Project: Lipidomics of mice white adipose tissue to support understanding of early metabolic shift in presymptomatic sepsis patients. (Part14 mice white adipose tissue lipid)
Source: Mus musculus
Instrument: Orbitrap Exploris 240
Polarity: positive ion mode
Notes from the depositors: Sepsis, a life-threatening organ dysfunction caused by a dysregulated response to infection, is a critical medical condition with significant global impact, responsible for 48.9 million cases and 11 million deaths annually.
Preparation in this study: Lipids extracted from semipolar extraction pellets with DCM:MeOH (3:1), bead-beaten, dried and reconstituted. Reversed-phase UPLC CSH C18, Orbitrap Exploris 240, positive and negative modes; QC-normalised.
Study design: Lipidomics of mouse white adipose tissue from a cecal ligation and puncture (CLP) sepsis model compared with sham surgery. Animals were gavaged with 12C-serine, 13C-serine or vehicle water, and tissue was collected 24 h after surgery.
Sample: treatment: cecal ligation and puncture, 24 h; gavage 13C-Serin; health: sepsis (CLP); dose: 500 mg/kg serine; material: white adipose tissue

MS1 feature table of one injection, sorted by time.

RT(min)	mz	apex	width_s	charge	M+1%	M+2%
3.20	1472.197	2.5e5	6	1	88	-
3.20	274.274	2.4e5	28	-	-	-
3.20	572.435	2.2e5	6	-	-	-
3.20	649.535	2.1e5	5	-	-	-
3.20	1006.721	2.0e5	16	-	-	-
3.21	371.240	1.2e6	14	1	20	-
3.21	396.232	1.1e6	7	1	24	-
3.21	765.607	9.7e5	6	1	37	15
3.21	571.397	9.1e5	9	1	51	-
3.21	768.577	5.4e5	7	-	-	-
3.21	785.549	4.1e5	3	-	-	-
3.21	527.220	3.0e5	7	-	-	-
3.21	771.581	3.0e5	6	-	-	-
3.21	769.648	2.7e5	6	-	-	-
3.21	388.254	2.1e5	44	-	-	-
3.21	998.716	1.8e5	5	-	-	-
3.22	533.381	2.2e6	6	1	33	7
3.22	566.442	1.1e6	7	1	32	-
3.22	511.257	5.6e5	4	-	-	-
3.22	549.355	5.5e5	5	1	34	-
3.22	783.663	5.3e5	4	1	74	29
3.22	493.389	4.4e5	5	1	22	-
3.22	438.379	2.8e5	42	-	-	-
3.22	512.415	2.6e5	26	1	49	-
3.22	587.370	2.4e5	15	1	39	-
3.22	336.326	2.4e5	3	-	-	-
3.22	481.331	2.1e5	3	-	-	-
3.23	528.426	2.4e6	4	1	34	6
3.23	593.157	8.0e5	5	1	55	44
3.23	518.369	1.9e5	12	-	-	-
3.24	429.089	1.6e6	3	1	41	20
3.24	505.178	8.0e5	3	-	-	-
3.24	449.115	6.9e5	3	-	-	-
3.24	798.700	2.5e5	5	-	-	-
3.24	468.390	2.3e5	41	-	-	-
3.24	359.029	1.8e5	4	-	-	-
3.25	550.235	1.7e6	3	1	47	30
3.25	556.461	5.0e5	4	1	36	-
3.25	506.177	4.5e5	3	-	-	-
3.25	523.096	4.2e5	3	1	39	43
3.25	595.134	3.8e5	3	-	-	-
3.25	564.251	3.0e5	4	1	51	-
3.25	596.136	3.0e5	3	-	-	-
3.25	507.176	2.6e5	3	-	-	-
3.25	584.490	2.1e5	3	-	-	-
3.25	594.473	1.9e5	5	-	-	-
3.26	658.204	1.2e6	3	1	63	52
3.26	635.129	7.9e5	3	1	48	44
3.26	686.236	6.5e5	3	1	58	45
3.26	672.219	5.9e5	3	1	60	48
3.26	391.284	4.6e5	7	1	29	-
3.26	389.397	4.0e5	38	-	-	-
3.26	537.148	3.8e5	5	-	-	-
3.26	651.101	3.3e5	3	-	-	-
3.27	447.099	1.4e6	5	1	37	23
3.27	596.223	6.4e5	3	1	45	32
3.27	559.132	6.1e5	4	1	45	32
3.27	464.374	3.4e5	4	-	-	-
3.27	413.267	2.1e5	5	-	-	-
3.27	600.469	2.0e5	16	-	-	-
3.28	503.108	1.4e6	5	1	51	33
3.28	582.207	1.4e6	3	1	42	26
3.28	575.105	5.5e5	3	1	46	48
3.28	415.037	4.8e5	3	1	35	13
3.28	834.736	2.6e5	4	1	80	-
3.28	431.068	2.6e5	6	1	45	-
3.28	710.395	2.4e5	6	-	-	-
3.29	524.130	5.3e5	3	1	43	-
3.29	507.103	4.4e5	3	-	-	-
3.29	512.448	4.3e5	4	1	31	-
3.29	337.274	4.1e5	4	1	30	-
3.29	242.121	2.0e5	23	-	-	-
3.31	611.168	1.1e6	5	-	-	-
3.31	778.211	6.5e5	4	1	77	73
3.31	656.226	6.5e5	4	1	56	-
3.31	568.192	5.5e5	4	1	47	36
3.31	684.257	3.2e5	3	-	-	-
3.31	649.124	1.9e5	3	-	-	-
3.31	484.384	1.9e5	41	-	-	-
3.32	630.195	1.7e6	6	1	39	16
3.32	521.118	1.2e6	4	1	45	32
3.32	612.168	7.4e5	4	-	-	-
3.32	613.167	6.1e5	3	1	27	-
3.33	688.161	3.1e5	5	1	56	-
3.33	764.159	2.6e5	4	1	75	67
3.33	240.096	2.5e5	41	-	-	-
3.34	228.105	2.2e5	5	-	-	-
3.35	371.316	2.3e6	3	1	22	3
3.35	295.263	1.6e6	4	1	21	-
3.35	263.237	1.5e6	4	1	17	-
3.35	840.158	8.5e5	4	1	82	73
3.35	312.290	6.6e5	4	1	25	-
3.35	393.298	5.1e5	3	1	25	-
3.35	245.226	4.9e5	4	1	22	-
3.35	259.190	4.0e5	3	1	17	-
3.35	422.248	3.4e5	4	1	26	-
3.35	423.308	3.1e5	3	-	-	-
3.35	494.361	3.1e5	3	1	34	-
3.35	529.345	2.0e5	3	1	26	-
3.36	690.140	1.1e6	3	1	60	48
